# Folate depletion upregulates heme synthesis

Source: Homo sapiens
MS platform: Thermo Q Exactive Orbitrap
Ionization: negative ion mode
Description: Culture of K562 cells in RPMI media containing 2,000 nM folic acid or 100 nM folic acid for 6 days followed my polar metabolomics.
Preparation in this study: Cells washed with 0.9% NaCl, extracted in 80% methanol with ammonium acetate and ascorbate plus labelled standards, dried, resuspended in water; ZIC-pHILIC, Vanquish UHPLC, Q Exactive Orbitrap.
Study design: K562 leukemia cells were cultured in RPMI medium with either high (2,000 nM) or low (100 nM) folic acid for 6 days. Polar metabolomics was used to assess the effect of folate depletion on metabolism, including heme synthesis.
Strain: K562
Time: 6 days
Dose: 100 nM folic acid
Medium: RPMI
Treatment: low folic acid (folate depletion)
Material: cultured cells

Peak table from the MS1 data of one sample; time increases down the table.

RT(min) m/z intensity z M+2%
4.51 332.062 4.4e5 1 -
4.51 230.030 4.1e5 - -
4.51 363.074 3.7e5 1 -
4.51 149.045 2.5e5 - -
4.51 363.037 2.5e5 - -
4.51 358.041 2.4e5 1 -
4.51 359.115 2.2e5 - -
4.51 228.126 2.0e5 - -
4.51 329.032 2.0e5 - -
4.51 281.041 1.9e5 - -
4.51 424.036 1.6e5 - -
4.51 322.077 1.6e5 - -
4.51 476.073 1.3e5 - -
4.51 225.052 1.2e5 - -
4.51 294.073 1.2e5 - -
4.51 369.057 1.1e5 - -
4.51 345.094 1.1e5 - -
4.51 291.053 1.0e5 - -
4.51 559.123 9.8e4 - -
4.51 312.035 9.4e4 - -
4.51 154.051 8.2e4 - -
4.51 224.067 8.0e4 - -
4.51 279.062 7.5e4 - -
4.53 465.050 7.6e4 - -
4.55 304.067 5.1e5 1 -
4.55 430.099 4.5e5 - -
4.55 307.112 4.1e5 1 -
4.55 112.004 3.8e5 - -
4.55 342.097 2.6e5 - -
4.55 350.073 2.2e5 - -
4.55 317.051 1.9e5 - -
4.55 285.025 1.8e5 - -
4.55 303.053 1.6e5 - -
4.55 163.051 1.3e5 - -
4.55 332.043 1.1e5 - -
4.55 341.080 1.1e5 - -
4.55 166.051 1.1e5 - -
4.55 181.062 1.0e5 - -
4.55 154.087 1.0e5 - -
4.55 257.078 1.0e5 - -
4.55 301.020 1.0e5 - -
4.55 446.094 9.3e4 - -
4.55 686.207 9.2e4 1 -
4.55 607.223 9.2e4 - -
4.55 223.024 8.9e4 - -
4.55 266.030 8.3e4 - -
4.55 397.128 7.8e4 - -
4.55 299.052 7.7e4 - -
4.57 443.094 9.3e4 - -
4.57 312.072 9.2e4 - -
4.57 302.088 7.6e4 - -
4.58 432.078 7.1e5 1 -
4.58 144.030 5.7e5 - -
4.58 199.072 5.7e5 - -
4.58 194.530 5.0e5 - -
4.58 393.046 4.8e5 1 -
4.58 110.976 4.5e5 - -
4.58 185.974 4.4e5 - -
4.58 205.035 4.0e5 - -
4.58 430.060 4.0e5 1 -
4.58 307.031 3.8e5 - -
4.58 88.004 3.8e5 - -
4.58 115.070 3.3e5 - -
4.58 387.057 2.9e5 - -
4.58 70.030 2.7e5 - -
4.58 491.085 2.6e5 - -
4.58 260.041 2.5e5 - -
4.58 326.050 2.2e5 - -
4.58 184.062 2.0e5 - -
4.58 127.999 1.9e5 - -
4.58 127.027 1.8e5 - -
4.58 173.029 1.7e5 - -
4.58 339.082 1.5e5 - -
4.58 340.067 1.5e5 - -
4.58 301.068 1.3e5 - -
4.58 319.598 1.3e5 - -
4.58 129.092 1.2e5 - -
4.58 373.089 1.2e5 - -
4.58 205.160 1.2e5 - -
4.58 229.083 1.1e5 - -
4.58 408.078 9.5e4 - -
4.58 175.996 9.5e4 - -
4.58 441.115 8.8e4 - -
4.58 348.093 8.6e4 - -
4.58 389.084 8.4e4 - -
4.58 347.062 8.3e4 - -
4.60 315.072 9.8e4 - -
4.60 342.598 7.5e4 - -
4.62 174.041 7.9e5 - -
4.62 208.023 7.6e5 - -
4.62 356.062 5.9e5 1 -
4.62 241.083 5.7e5 1 -
4.62 154.015 4.3e5 - -
4.62 215.535 4.0e5 - -
4.62 374.073 3.7e5 - -
4.62 411.045 2.5e5 1 -
4.62 178.012 2.2e5 - -
4.62 303.036 2.2e5 - -
4.62 685.204 1.9e5 - -
4.62 161.009 1.9e5 - -
4.62 459.087 1.8e5 - -
4.62 227.201 1.8e5 - -
4.62 405.084 1.8e5 - -
4.62 84.009 1.7e5 - -
4.62 272.077 1.6e5 - -
4.62 227.020 1.6e5 - -
4.62 118.051 1.5e5 - -
4.62 291.072 1.4e5 - -
4.62 235.046 1.3e5 - -
4.62 365.073 1.2e5 - -
4.62 170.017 1.2e5 - -
4.62 123.056 9.9e4 - -
4.62 386.062 9.3e4 - -
4.62 429.067 8.4e4 - -
4.65 187.038 7.9e5 - -
4.65 313.068 3.3e5 1 -
4.65 413.082 3.0e5 1 -
4.65 85.029 2.7e5 - -
4.65 349.078 2.0e5 - -
4.65 327.015 1.6e5 - -
4.65 256.236 1.5e5 - -
4.65 392.084 1.2e5 - -
4.65 87.045 9.9e4 - -
4.65 171.102 9.8e4 - -
4.65 97.041 9.3e4 - -
4.65 431.103 8.1e4 - -
4.65 341.062 8.1e4 - -
4.65 377.084 7.9e4 - -
4.65 359.062 7.6e4 - -
4.65 355.078 7.6e4 - -
4.65 563.089 7.6e4 - -
4.67 406.039 1.8e5 - -
4.69 406.080 5.4e5 - -
4.69 385.061 4.5e5 - -
4.69 151.051 3.5e5 - -
4.69 91.022 2.5e5 - -
4.69 95.980 2.1e5 - -
4.69 189.048 1.9e5 - -
4.69 270.023 1.7e5 - -
4.69 337.041 1.6e5 - -
4.69 121.041 1.4e5 - -
4.69 189.029 1.4e5 - -
4.69 82.030 1.3e5 - -
4.69 458.123 1.2e5 - -
4.69 339.200 1.0e5 - -
4.69 248.973 9.5e4 - -
4.69 260.077 7.9e4 - -
4.69 582.107 7.6e4 - -
4.73 176.056 3.1e5 - -
4.73 268.046 2.0e5 - -
4.73 401.084 1.9e5 1 -
4.73 604.101 1.5e5 - -
4.73 198.004 1.3e5 - -
4.73 320.062 1.2e5 - -
4.73 154.062 1.2e5 - -
4.73 317.062 8.7e4 - -
4.73 388.089 8.0e4 - -
4.73 124.038 7.9e4 - -
4.76 153.030 2.3e5 - -
4.76 378.085 2.1e5 - -
4.76 423.066 2.0e5 - -
4.76 163.025 2.0e5 - -
4.76 362.073 2.0e5 - -
4.76 409.050 1.7e5 - -
4.76 254.030 1.5e5 - -
4.76 327.083 1.4e5 - -
4.76 196.062 1.3e5 - -
4.76 193.061 1.3e5 - -
4.76 149.036 1.2e5 - -
4.76 157.033 1.2e5 - -
4.76 269.078 1.1e5 - -
4.76 239.020 9.0e4 - -
4.76 420.078 8.3e4 - -
4.78 434.095 1.1e5 - -
4.80 138.020 4.7e5 - -
4.80 305.051 3.8e5 1 -
4.80 170.092 3.7e5 - -
4.80 147.045 3.7e5 - -
4.80 261.042 3.5e5 1 -
4.80 110.025 3.3e5 - -
4.80 185.057 3.1e5 - -
4.80 119.035 2.5e5 - -
4.80 324.084 2.3e5 - -
4.80 297.073 2.1e5 - -
4.80 196.025 1.8e5 - -
4.80 227.067 1.7e5 - -
4.80 227.031 1.4e5 - -
4.80 127.040 1.4e5 - -
4.80 261.025 1.4e5 - -
4.80 314.088 1.3e5 - -
4.80 415.064 1.2e5 1 -
4.80 210.052 9.3e4 - -
4.80 285.109 8.5e4 - -
4.80 182.054 8.4e4 - -
4.80 135.945 8.0e4 - -
4.80 124.040 7.9e4 - -
4.83 220.046 7.5e5 - -
4.83 429.079 5.6e5 1 -
4.83 351.057 4.9e5 - -
4.83 109.041 3.5e5 - -
4.83 113.024 2.5e5 - -
4.83 98.001 2.3e5 - -
4.83 173.096 1.2e5 - -
4.83 261.061 1.1e5 - -
4.83 135.020 1.0e5 - -
4.83 146.046 9.5e4 - -
4.83 388.052 9.5e4 - -
4.83 83.014 9.0e4 - -
4.83 492.100 8.4e4 - -
4.83 241.046 8.2e4 - -
4.83 238.035 7.8e4 - -
4.87 277.056 2.4e5 1 -
4.87 520.094 1.4e5 - -
4.87 183.030 1.2e5 - -
4.87 115.040 1.2e5 - -
4.87 169.098 8.9e4 - -
4.89 230.067 3.7e5 - -
4.89 310.081 8.9e4 - -
4.91 181.051 6.9e5 - -
4.91 212.056 6.6e5 - -
4.91 229.046 4.2e5 1 -
4.91 291.036 3.2e5 - -
4.91 289.056 3.1e5 1 -
4.91 125.036 2.9e5 - -
4.91 287.041 2.6e5 1 -
4.91 273.073 2.1e5 - -
4.91 213.051 1.9e5 - -
4.91 411.066 1.6e5 - -
4.91 283.057 1.6e5 - -
4.91 249.025 1.4e5 - -
4.91 341.099 1.2e5 - -
4.91 113.996 1.2e5 - -
4.91 273.061 1.0e5 - -
4.91 310.057 7.8e4 - -
4.91 300.036 7.8e4 - -
4.91 236.105 7.7e4 - -
4.91 329.051 7.5e4 - -
4.92 311.088 3.6e5 1 -
4.94 182.009 4.0e5 - -
4.94 112.988 3.9e5 - -
4.94 257.041 1.9e5 - -
4.94 197.020 1.4e5 - -
4.94 82.954 1.3e5 - -
4.94 318.047 1.3e5 - -
4.94 328.067 1.3e5 - -
4.94 194.046 1.0e5 - -
4.94 199.036 8.4e4 - -
4.96 249.061 1.7e5 - -
4.98 236.077 1.1e5 - -
4.98 70.030 8.0e4 - -
5.01 240.051 7.2e5 1 -
5.01 334.078 5.2e5 - -
5.01 319.078 2.5e5 - -
5.01 213.051 2.1e5 - -
5.01 112.040 1.4e5 - -
5.01 341.069 1.2e5 - -
5.01 266.029 1.0e5 - -
5.01 287.052 8.8e4 - -
5.01 367.031 8.6e4 - -
5.01 211.036 7.5e4 - -
5.03 230.038 1.4e5 - -
5.05 210.041 7.8e5 - -
5.05 288.072 7.0e5 1 5
5.05 140.035 5.8e5 - -
5.05 210.002 3.7e5 - -
5.05 177.040 3.1e5 - -
5.05 193.014 3.1e5 - -
5.05 86.025 2.8e5 - -
5.05 399.057 9.6e4 - -
5.09 356.034 6.2e5 1 -
5.09 137.024 5.2e5 - -
5.09 212.033 3.1e5 - -
5.09 109.029 2.9e5 - -
5.09 331.078 2.5e5 - -
5.09 362.062 1.5e5 - -
5.09 299.088 1.3e5 - -
5.09 259.093 1.2e5 - -
5.09 445.071 7.9e4 - -
5.11 311.041 3.9e5 1 -
5.11 321.046 2.0e5 1 15
5.12 136.028 8.1e5 - -
5.12 385.041 4.5e5 1 -
5.12 275.021 3.8e5 - -
5.12 116.035 3.2e5 - -
5.12 169.025 2.9e5 - -
5.12 266.043 2.8e5 1 -
5.12 170.018 1.6e5 - -
5.12 224.017 1.3e5 - -
5.12 279.014 1.0e5 - -
5.12 149.036 8.7e4 - -
5.12 248.041 8.3e4 - -
5.12 228.015 8.2e4 - -
5.12 211.044 8.2e4 - -
5.12 166.038 7.9e4 - -
5.16 205.035 6.7e5 1 -
5.16 228.051 6.2e5 1 -
5.16 361.061 5.8e5 - -
5.16 179.525 3.8e5 - -
5.16 141.019 2.2e5 - -
5.16 349.041 1.8e5 - -
5.16 322.078 1.7e5 - -
5.16 265.056 1.6e5 - -
5.16 242.030 1.5e5 - -
5.16 195.030 1.4e5 - -
5.16 139.051 1.4e5 - -
5.16 427.061 1.1e5 - -
5.16 167.035 1.1e5 - -
5.16 294.054 9.9e4 - -
5.16 231.984 9.6e4 - -
5.16 170.009 8.6e4 - -
5.16 196.998 8.3e4 - -
5.16 111.045 8.2e4 - -
5.18 295.057 1.4e5 - -
5.19 286.068 2.1e5 - -
5.19 411.078 1.9e5 - -
5.19 96.977 1.5e5 - -
5.19 337.066 1.5e5 1 -
5.19 281.030 1.2e5 - -
5.19 378.085 1.1e5 - -
5.19 214.083 7.5e4 - -
5.23 375.105 3.4e5 - -
5.23 290.051 1.7e5 - -
5.25 293.051 7.8e5 - -
5.27 197.046 2.5e5 - -
5.29 262.056 8.0e4 - -
5.30 230.030 5.7e5 - -
5.30 225.040 4.7e5 - -
5.30 245.078 3.1e5 1 -
5.30 373.089 2.6e5 - -
5.30 153.067 2.1e5 - -
5.30 160.061 1.8e5 - -
5.30 439.099 8.3e4 - -
5.32 401.083 1.0e5 - -
5.34 478.084 3.1e5 1 -
5.34 154.051 1.7e5 - -
5.34 199.170 1.6e5 - -
5.34 100.988 1.3e5 - -
5.34 182.046 1.2e5 - -
5.34 152.035 1.2e5 - -
5.34 176.020 1.1e5 - -
5.34 200.056 1.0e5 - -
5.34 122.967 9.8e4 - -
5.34 420.078 8.9e4 - -
5.34 116.959 8.4e4 - -
5.34 178.015 8.2e4 - -
5.36 287.088 1.4e5 - -
5.36 393.068 8.1e4 - -
5.38 109.041 7.2e5 - -
5.38 127.051 7.1e5 - -
5.38 144.030 4.4e5 - -
5.38 76.970 3.9e5 - -
5.38 200.008 3.0e5 - -
5.38 563.089 1.8e5 - -
5.38 406.079 1.7e5 1 -
5.38 303.053 1.1e5 - -
5.38 217.046 9.5e4 - -
5.38 449.105 9.1e4 1 -
5.38 251.003 8.4e4 - -
5.38 317.051 8.1e4 - -
5.41 255.062 2.0e5 - -
5.41 225.052 2.0e5 - -
5.41 412.052 1.5e5 - -
5.41 130.091 1.3e5 - -
5.41 146.046 1.2e5 - -
5.45 88.004 8.2e5 - -
5.45 90.028 2.0e5 - -
5.45 163.025 1.4e5 - -
5.45 169.062 1.3e5 - -
5.45 348.057 1.2e5 - -
5.45 131.084 1.1e5 - -
5.45 157.062 9.9e4 - -
5.48 373.041 4.1e5 - -
5.48 403.052 4.0e5 - -
5.48 134.046 2.7e5 - -
5.48 254.078 2.0e5 - -
5.48 165.040 1.6e5 - -
5.48 200.005 1.0e5 - -
5.48 424.579 1.0e5 - -
5.48 311.013 8.5e4 - -
5.50 257.089 1.2e5 - -
5.52 156.023 1.6e5 - -
5.52 458.116 9.7e4 1 -
5.52 130.093 9.0e4 - -
5.52 399.030 8.9e4 - -
5.55 385.041 5.5e5 - -
5.55 172.958 3.5e5 - -
5.55 222.002 2.8e5 - -
5.55 139.999 2.4e5 - -
5.55 141.030 2.4e5 - -
5.55 228.015 2.0e5 - -
5.55 173.057 2.0e5 - -
5.55 275.021 1.6e5 - -
5.55 158.017 1.1e5 - -
5.55 232.925 9.7e4 - -
5.55 284.002 9.3e4 - -
5.59 101.024 6.8e5 - -
5.59 161.981 4.4e5 - -
5.59 232.046 3.5e5 1 -
5.59 424.033 3.0e5 - -
5.59 100.040 2.4e5 - -
